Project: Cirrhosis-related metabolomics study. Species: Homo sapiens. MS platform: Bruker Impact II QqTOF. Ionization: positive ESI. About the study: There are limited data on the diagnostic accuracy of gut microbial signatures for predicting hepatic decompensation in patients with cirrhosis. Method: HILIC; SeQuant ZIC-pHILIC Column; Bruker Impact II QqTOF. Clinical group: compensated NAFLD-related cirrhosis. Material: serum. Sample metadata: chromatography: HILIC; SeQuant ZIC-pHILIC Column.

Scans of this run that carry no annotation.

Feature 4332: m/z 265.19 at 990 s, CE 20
70.07 / 22; 115.09 / 14; 116.08 / 58; 117.08 / 3; 133.10 / 100; 134.11 / 7

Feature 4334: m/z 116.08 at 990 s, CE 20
70.07 / 100; 71.07 / 6; 116.08 / 7

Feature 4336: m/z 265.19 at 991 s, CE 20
70.07 / 19; 115.09 / 11; 116.08 / 53; 117.08 / 3; 133.10 / 100; 134.10 / 7

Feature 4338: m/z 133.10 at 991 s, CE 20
70.07 / 100; 71.07 / 5; 116.08 / 19

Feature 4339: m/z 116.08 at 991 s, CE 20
70.07 / 100; 71.07 / 4; 116.08 / 10

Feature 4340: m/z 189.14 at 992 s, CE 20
84.08 / 100; 85.07 / 9; 85.09 / 8; 86.10 / 11; 130.09 / 25; 144.12 / 71; 172.11 / 13; 189.14 / 59

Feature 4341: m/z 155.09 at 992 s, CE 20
110.08 / 100

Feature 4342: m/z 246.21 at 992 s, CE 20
70.07 / 42; 88.08 / 34; 116.08 / 32; 246.21 / 100

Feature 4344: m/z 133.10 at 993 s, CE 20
70.07 / 100; 71.07 / 5; 115.09 / 2; 116.08 / 19

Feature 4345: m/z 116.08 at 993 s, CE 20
70.07 / 100; 71.07 / 5; 116.07 / 8

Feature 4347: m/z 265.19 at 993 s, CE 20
70.07 / 23; 115.09 / 12; 116.08 / 64; 117.08 / 2; 133.10 / 100; 134.11 / 9

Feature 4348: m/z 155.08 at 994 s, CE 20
110.08 / 100

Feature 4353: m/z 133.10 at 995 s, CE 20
70.07 / 100; 71.07 / 5; 116.08 / 21

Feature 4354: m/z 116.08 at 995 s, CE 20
70.07 / 100; 71.07 / 5; 116.08 / 9

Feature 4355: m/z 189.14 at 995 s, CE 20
84.08 / 100; 85.07 / 10; 85.09 / 7; 86.10 / 12; 126.11 / 10; 130.09 / 32; 144.12 / 72; 172.12 / 10; 189.14 / 58

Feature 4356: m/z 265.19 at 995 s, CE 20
70.07 / 23; 115.09 / 13; 116.08 / 55; 133.10 / 100; 134.11 / 6

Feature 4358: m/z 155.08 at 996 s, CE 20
110.08 / 100

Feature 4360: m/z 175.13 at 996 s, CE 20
70.07 / 100; 116.07 / 33; 175.12 / 28

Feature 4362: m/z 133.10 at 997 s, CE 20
70.07 / 100; 71.07 / 5; 116.08 / 19

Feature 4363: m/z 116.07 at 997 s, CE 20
70.07 / 100; 71.07 / 5; 116.08 / 10

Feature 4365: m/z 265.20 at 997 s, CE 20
70.07 / 16; 115.09 / 13; 116.08 / 54; 117.08 / 4; 133.10 / 100; 134.11 / 4

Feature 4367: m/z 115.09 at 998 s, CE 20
70.07 / 100; 71.07 / 4

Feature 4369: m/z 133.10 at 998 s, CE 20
70.07 / 100; 71.07 / 5; 116.08 / 19

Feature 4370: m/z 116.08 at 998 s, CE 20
70.07 / 100; 71.07 / 6; 116.08 / 6

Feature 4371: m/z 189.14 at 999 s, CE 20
84.08 / 100; 85.07 / 7; 86.10 / 9; 126.11 / 10; 130.09 / 22; 144.12 / 60; 145.12 / 6; 172.11 / 7; 189.14 / 53

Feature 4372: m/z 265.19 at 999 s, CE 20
70.07 / 21; 115.09 / 13; 116.08 / 60; 117.08 / 2; 133.10 / 100; 134.11 / 6

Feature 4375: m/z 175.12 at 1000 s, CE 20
70.07 / 100; 116.08 / 31; 175.13 / 41

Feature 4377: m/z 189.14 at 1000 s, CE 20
67.06 / 7; 84.08 / 100; 85.07 / 13; 85.09 / 7; 86.10 / 11; 126.11 / 10; 130.09 / 21; 144.12 / 77; 172.11 / 13; 189.14 / 61

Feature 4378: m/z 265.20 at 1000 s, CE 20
70.07 / 19; 115.09 / 17; 116.08 / 66; 117.08 / 4; 133.10 / 100; 134.11 / 6

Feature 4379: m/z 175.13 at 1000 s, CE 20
70.07 / 100; 116.08 / 29; 118.09 / 24

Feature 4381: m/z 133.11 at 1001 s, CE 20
70.07 / 100; 71.07 / 5; 116.08 / 18

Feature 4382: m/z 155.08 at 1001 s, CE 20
110.08 / 100

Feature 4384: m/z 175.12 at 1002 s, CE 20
70.07 / 100; 116.07 / 33; 175.12 / 31

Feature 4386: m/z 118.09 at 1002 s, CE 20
70.07 / 100; 71.07 / 10; 118.09 / 42

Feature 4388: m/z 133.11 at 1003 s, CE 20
70.07 / 100; 71.07 / 5; 115.09 / 2; 116.08 / 17

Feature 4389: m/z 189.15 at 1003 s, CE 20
84.08 / 100; 85.07 / 9; 126.11 / 8; 130.09 / 26; 144.12 / 71; 172.11 / 7; 189.14 / 54

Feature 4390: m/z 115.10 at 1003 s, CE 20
70.07 / 100

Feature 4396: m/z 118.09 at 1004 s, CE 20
70.07 / 100; 71.07 / 21; 118.09 / 68

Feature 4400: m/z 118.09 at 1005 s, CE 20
70.07 / 100; 71.07 / 17; 72.08 / 14; 118.09 / 54

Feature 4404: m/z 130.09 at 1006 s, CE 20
70.07 / 100; 84.08 / 2; 116.08 / 18

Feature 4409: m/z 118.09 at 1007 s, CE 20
70.07 / 100; 118.09 / 68

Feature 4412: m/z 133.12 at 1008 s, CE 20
70.07 / 100; 71.07 / 5; 115.09 / 2; 116.08 / 18

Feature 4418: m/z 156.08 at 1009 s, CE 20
98.98 / 80; 110.08 / 100

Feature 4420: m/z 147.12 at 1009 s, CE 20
84.08 / 100; 130.09 / 19

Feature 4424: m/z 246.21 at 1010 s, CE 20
246.21 / 100

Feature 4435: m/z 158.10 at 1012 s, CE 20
98.98 / 100; 110.08 / 97

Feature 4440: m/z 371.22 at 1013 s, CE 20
197.11 / 100

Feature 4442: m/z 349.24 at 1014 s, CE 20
175.12 / 100

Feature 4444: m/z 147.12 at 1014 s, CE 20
84.08 / 100; 130.09 / 15

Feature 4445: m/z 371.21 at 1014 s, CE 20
197.11 / 100

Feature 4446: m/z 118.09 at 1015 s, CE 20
70.07 / 52; 118.09 / 100

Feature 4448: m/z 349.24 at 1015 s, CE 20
175.12 / 100; 176.13 / 7

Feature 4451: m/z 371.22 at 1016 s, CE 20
197.11 / 100

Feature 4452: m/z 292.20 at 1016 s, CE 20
118.09 / 100; 175.12 / 64

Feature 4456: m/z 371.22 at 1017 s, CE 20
179.10 / 16; 197.11 / 100

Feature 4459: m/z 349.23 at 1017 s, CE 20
175.12 / 100; 176.13 / 8

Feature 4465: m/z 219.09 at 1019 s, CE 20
98.98 / 89; 219.09 / 100

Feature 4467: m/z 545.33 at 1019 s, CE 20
197.11 / 78; 371.22 / 100; 372.22 / 30

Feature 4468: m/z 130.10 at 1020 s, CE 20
70.07 / 100; 71.05 / 24

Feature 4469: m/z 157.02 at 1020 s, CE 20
98.98 / 100

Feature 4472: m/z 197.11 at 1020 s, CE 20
137.07 / 78; 138.06 / 100; 179.10 / 93; 180.08 / 58

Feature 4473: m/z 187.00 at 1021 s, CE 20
105.00 / 100

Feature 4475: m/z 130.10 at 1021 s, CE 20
70.07 / 100; 71.05 / 20

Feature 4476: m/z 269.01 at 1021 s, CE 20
105.00 / 100; 187.00 / 12

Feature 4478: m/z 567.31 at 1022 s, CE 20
219.09 / 100; 393.20 / 67

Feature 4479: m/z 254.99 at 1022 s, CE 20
90.98 / 21; 105.00 / 100

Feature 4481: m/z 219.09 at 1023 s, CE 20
159.06 / 45; 177.07 / 37; 219.09 / 100

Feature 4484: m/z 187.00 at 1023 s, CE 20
105.00 / 100; 106.00 / 3

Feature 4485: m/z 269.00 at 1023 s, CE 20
105.00 / 100; 106.00 / 2; 187.00 / 11

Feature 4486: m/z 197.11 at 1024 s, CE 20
137.07 / 43; 138.06 / 94; 162.07 / 29; 179.10 / 100; 180.08 / 29; 197.11 / 38

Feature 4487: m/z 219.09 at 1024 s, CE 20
98.98 / 14; 159.06 / 41; 177.07 / 24; 219.09 / 100

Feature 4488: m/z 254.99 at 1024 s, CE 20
90.98 / 24; 105.00 / 100; 106.00 / 5; 172.99 / 6; 187.00 / 5

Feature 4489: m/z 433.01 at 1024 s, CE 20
105.00 / 100; 106.00 / 3; 187.00 / 68; 188.00 / 3; 219.09 / 7; 269.00 / 82; 270.01 / 6

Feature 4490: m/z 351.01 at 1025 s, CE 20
105.00 / 100; 106.00 / 2; 175.12 / 4; 187.00 / 38; 219.09 / 2; 269.00 / 27

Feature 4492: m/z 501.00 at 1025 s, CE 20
105.00 / 67; 172.99 / 20; 187.00 / 85; 219.09 / 6; 254.99 / 51; 269.00 / 100; 270.01 / 8; 336.99 / 9; 351.01 / 12; 419.00 / 39; 433.01 / 17

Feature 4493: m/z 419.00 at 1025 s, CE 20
90.98 / 8; 105.00 / 100; 172.99 / 12; 187.00 / 44; 219.09 / 6; 254.99 / 35; 269.00 / 42

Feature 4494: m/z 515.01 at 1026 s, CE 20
105.00 / 41; 187.00 / 60; 188.00 / 4; 219.09 / 3; 269.00 / 100; 270.01 / 8; 351.01 / 15; 433.01 / 50; 434.02 / 5; 515.02 / 6

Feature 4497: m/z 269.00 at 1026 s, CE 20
105.00 / 100; 106.00 / 2; 187.00 / 8

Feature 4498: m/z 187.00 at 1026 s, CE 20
105.00 / 100; 106.00 / 2

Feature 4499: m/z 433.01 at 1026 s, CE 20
105.00 / 100; 106.00 / 2; 187.00 / 59; 188.01 / 2; 269.00 / 76; 270.01 / 5

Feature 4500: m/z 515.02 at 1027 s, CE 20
105.00 / 36; 187.00 / 51; 188.00 / 3; 219.09 / 2; 269.00 / 100; 270.01 / 6; 351.01 / 13; 433.01 / 42; 434.02 / 4; 515.02 / 6

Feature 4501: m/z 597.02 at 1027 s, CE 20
105.00 / 9; 187.00 / 23; 219.09 / 2; 269.00 / 100; 270.01 / 7; 271.01 / 2; 351.01 / 7; 433.01 / 51; 434.02 / 5; 515.02 / 34; 516.02 / 4; 597.02 / 4

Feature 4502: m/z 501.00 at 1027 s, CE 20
90.98 / 4; 105.00 / 59; 172.99 / 11; 187.00 / 72; 219.09 / 4; 254.99 / 46; 269.00 / 100; 270.01 / 5; 336.99 / 7; 351.01 / 12; 419.00 / 36; 420.00 / 4; 433.01 / 16; 501.00 / 5

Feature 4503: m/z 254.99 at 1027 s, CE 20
90.98 / 29; 105.00 / 100; 106.00 / 3; 172.99 / 5; 187.00 / 6

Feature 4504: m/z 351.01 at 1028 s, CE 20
105.00 / 100; 106.00 / 3; 187.00 / 38; 269.00 / 25

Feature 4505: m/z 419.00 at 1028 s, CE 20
90.98 / 9; 105.00 / 100; 172.99 / 10; 187.00 / 45; 188.00 / 3; 219.09 / 3; 254.99 / 29; 269.00 / 41; 270.01 / 3

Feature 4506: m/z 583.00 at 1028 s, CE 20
105.00 / 19; 172.99 / 7; 187.00 / 35; 254.99 / 39; 269.00 / 100; 270.01 / 7; 351.01 / 5; 419.00 / 32; 433.01 / 34; 434.02 / 4; 501.00 / 33; 502.00 / 5; 515.01 / 15; 583.00 / 4

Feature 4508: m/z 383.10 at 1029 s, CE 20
105.00 / 19; 159.06 / 5; 187.00 / 4; 219.09 / 100; 220.09 / 8; 269.01 / 6

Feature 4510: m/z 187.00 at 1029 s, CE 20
105.00 / 100; 106.00 / 2

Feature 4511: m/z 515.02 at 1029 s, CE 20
105.00 / 36; 187.00 / 61; 188.00 / 3; 269.00 / 100; 270.01 / 7; 351.01 / 14; 433.01 / 44; 434.02 / 5; 515.02 / 8

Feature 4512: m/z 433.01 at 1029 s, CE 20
105.00 / 100; 187.00 / 60; 188.00 / 3; 269.00 / 76; 270.01 / 4; 433.01 / 2
